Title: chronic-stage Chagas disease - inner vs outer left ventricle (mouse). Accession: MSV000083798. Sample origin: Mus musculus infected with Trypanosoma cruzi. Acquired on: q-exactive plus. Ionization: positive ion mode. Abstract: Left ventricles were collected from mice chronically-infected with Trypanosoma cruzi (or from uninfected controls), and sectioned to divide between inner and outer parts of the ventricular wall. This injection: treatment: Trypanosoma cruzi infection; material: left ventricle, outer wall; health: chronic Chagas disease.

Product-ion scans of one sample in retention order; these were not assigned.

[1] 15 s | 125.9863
54.0038 6
80.0498 6
84.9601 29
102.9704 7
108.0115 100

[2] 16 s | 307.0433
62.9824 3
134.0187 5
164.9195 3
164.9315 6
169.9855 8
170.9888 8
175.0014 49
176.0402 11
307.0431 100

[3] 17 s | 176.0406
62.9824 8
86.9934 26
134.0188 100
143.0066 4
158.0300 16
176.0406 37

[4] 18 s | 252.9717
62.9823 5
78.9561 2
118.9869 5
121.0237 1
148.9610 23
162.9765 7
165.0493 3
170.9431 1
180.9040 1
184.8892 1
184.9790 3
185.0784 3
190.9718 1
209.0752 1
234.9606 5
252.9715 100

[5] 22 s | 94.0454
62.0246 10
71.0296 100
80.0348 23

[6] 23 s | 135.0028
62.9823 19
79.0545 5
93.0697 5
135.0028 100

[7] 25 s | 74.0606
56.0502 47
57.0342 13
57.0454 14
71.0297 14
71.5302 9
72.0285 4
74.0606 100

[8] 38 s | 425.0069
216.9902 95
231.0057 100
425.0068 34

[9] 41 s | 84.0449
55.0549 1
56.0502 23
72.0283 2
84.0448 100

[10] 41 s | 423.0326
62.9823 4
103.0132 8
132.9871 40
147.0026 3
231.0056 55
236.9976 100

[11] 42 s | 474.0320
433.0052 19
451.0157 100
469.0259 32

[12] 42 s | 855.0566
231.0057 100
439.0222 86
647.0386 12

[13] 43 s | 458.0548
91.0546 3
125.0420 11
153.0370 12
231.0058 6
248.9775 10
249.9808 8
279.0204 7
417.0273 8
435.0377 100
453.0487 32

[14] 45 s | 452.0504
56.9655 6
197.0483 7
215.0588 3
224.9876 3
242.9984 3
261.0097 48
279.0203 100
297.0309 6
349.0773 36
367.0875 12
447.0454 4

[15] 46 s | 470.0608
56.9654 5
105.0701 9
123.0801 3
197.0482 5
224.9901 4
242.9992 5
261.0096 47
262.1640 3
279.0202 100
280.0232 5
297.0297 9
347.0384 6
349.0369 9
349.0773 35
367.0879 11
429.0370 6
447.0510 9
465.0125 4

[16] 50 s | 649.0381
231.0057 100
232.0090 16
233.0007 30
439.0222 41
440.0257 15
441.0201 77

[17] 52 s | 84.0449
56.0502 23
84.0448 100

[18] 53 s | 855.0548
231.0057 100
439.0223 80
647.0386 10

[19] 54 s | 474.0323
433.0058 17
451.0160 100
469.0271 25

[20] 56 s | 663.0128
200.2374 13
201.2408 6
231.0058 64
246.9796 86
439.0226 34
454.9962 100

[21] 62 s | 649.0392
231.0058 100
232.0088 16
233.0009 31
439.0222 36
440.0256 13
441.0200 67

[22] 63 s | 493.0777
105.0700 5
186.0250 7
187.0101 4
242.9989 5
261.0098 52
279.0204 100
283.9918 5
297.0285 4
349.0782 36
367.0873 15
429.0366 4
447.0446 13
451.9786 5
469.9892 17

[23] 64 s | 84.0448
56.0502 25
84.0448 100

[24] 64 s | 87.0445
59.0498 10
69.0341 8
70.0657 2
70.0737 2
87.0444 100

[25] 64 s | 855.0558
231.0058 100
439.0225 87
647.0392 12

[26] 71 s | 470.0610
56.9655 3
105.0702 16
243.0011 6
261.0096 54
279.0204 100
280.0239 3
297.0312 6
347.0392 8
349.0369 11
349.0776 33
367.0870 10
429.0387 6
446.9962 10
447.0509 12
465.0111 6

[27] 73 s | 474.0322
433.0046 21
451.0160 100
469.0262 27

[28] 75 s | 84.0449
56.0502 23
84.0448 100

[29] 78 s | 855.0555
231.0057 100
439.0224 80
647.0386 12

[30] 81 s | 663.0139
200.2371 20
201.2410 11
231.0056 68
246.9796 92
439.0221 34
454.9961 100

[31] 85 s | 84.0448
56.0502 22
84.0448 100

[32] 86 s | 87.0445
59.0498 12
69.0341 10
69.9768 7
70.0658 2
87.0444 100

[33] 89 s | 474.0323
433.0038 17
451.0160 100
469.0275 27

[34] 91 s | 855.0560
231.0057 100
439.0222 78
647.0390 12

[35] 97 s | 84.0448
56.0502 23
84.0448 100

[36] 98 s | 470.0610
79.0548 3
105.0700 11
224.9885 4
261.0098 50
262.0121 3
279.0201 100
302.0353 3
347.0382 4
349.0399 6
349.0779 36
367.0869 8
429.0334 4
446.9942 4
447.0527 14
465.0119 10

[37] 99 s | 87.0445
59.0497 10
69.0341 9
70.0657 3
87.0444 100

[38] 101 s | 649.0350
231.0057 100
232.0087 17
233.0008 30
439.0222 35
440.0254 16
441.0205 63

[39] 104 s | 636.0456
231.0056 100
439.0228 53
440.0250 3
449.9657 8
451.0144 3
467.9829 4

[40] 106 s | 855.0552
231.0058 100
439.0226 80
647.0391 11

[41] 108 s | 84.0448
56.0502 23
72.0284 1
84.0448 100

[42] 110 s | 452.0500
56.9655 5
89.0600 5
105.0701 6
197.0483 5
215.0588 4
224.9895 3
242.9995 4
261.0097 46
279.0202 100
297.0312 7
349.0772 34
367.0870 9
435.0030 4
447.0436 6

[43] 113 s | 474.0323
433.0046 20
451.0159 100
469.0268 28

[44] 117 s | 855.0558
231.0057 100
439.0222 83
647.0384 11

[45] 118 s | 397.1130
321.0961 4
339.1075 13
379.1021 100
397.1131 93

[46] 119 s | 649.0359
231.0057 100
232.0088 18
233.0009 36
439.0225 44
440.0251 16
441.0200 75

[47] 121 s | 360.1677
62.9904 3
78.9849 5
89.0601 7
96.9954 43
123.0108 55
124.9901 8
131.0159 6
137.0263 10
149.0263 100
167.0368 59
193.0524 25
237.0784 35
281.1045 5
324.9852 3
325.1304 51

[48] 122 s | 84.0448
56.0502 22
84.0448 100

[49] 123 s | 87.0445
59.0497 11
69.0339 9
78.9750 1
83.9974 2
87.0444 100

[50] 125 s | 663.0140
70.0511 5
231.0058 52
246.9797 85
439.0226 34
454.9965 100

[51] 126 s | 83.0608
53.0393 6
55.0185 6
55.0550 100
56.0502 6
83.0608 78

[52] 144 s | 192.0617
68.9827 9
82.0142 16
86.9931 14
100.0246 36
105.0035 9
110.0088 20
117.9905 6
118.0350 6
126.0913 3
128.0192 100
146.0296 10
151.0350 12
154.0417 4
160.0563 7
169.0616 13

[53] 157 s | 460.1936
89.0601 21
90.0634 4
133.0859 10
134.0892 3
258.9942 13
260.0019 4
277.0047 20
278.0123 5
337.1111 7
355.1234 6
373.1347 43
378.1392 3
391.1454 100
396.1506 15
409.1560 10
414.1612 28

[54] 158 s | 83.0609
55.0549 100
83.0607 23

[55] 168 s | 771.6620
58.0658 38
62.0606 5
230.2472 100
459.4874 12

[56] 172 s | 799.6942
58.0658 39
62.0606 5
230.2473 100
231.2506 4
459.4875 11

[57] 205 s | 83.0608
55.0549 100
56.0501 12
83.0608 91

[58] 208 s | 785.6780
58.0658 32
62.0606 4
184.0730 9
230.2472 100
459.4875 11

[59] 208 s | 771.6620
58.0658 31
62.0607 4
230.2473 100
459.4876 11

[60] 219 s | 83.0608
52.9250 3
55.0549 66
56.0502 68
74.0668 2
83.0608 100
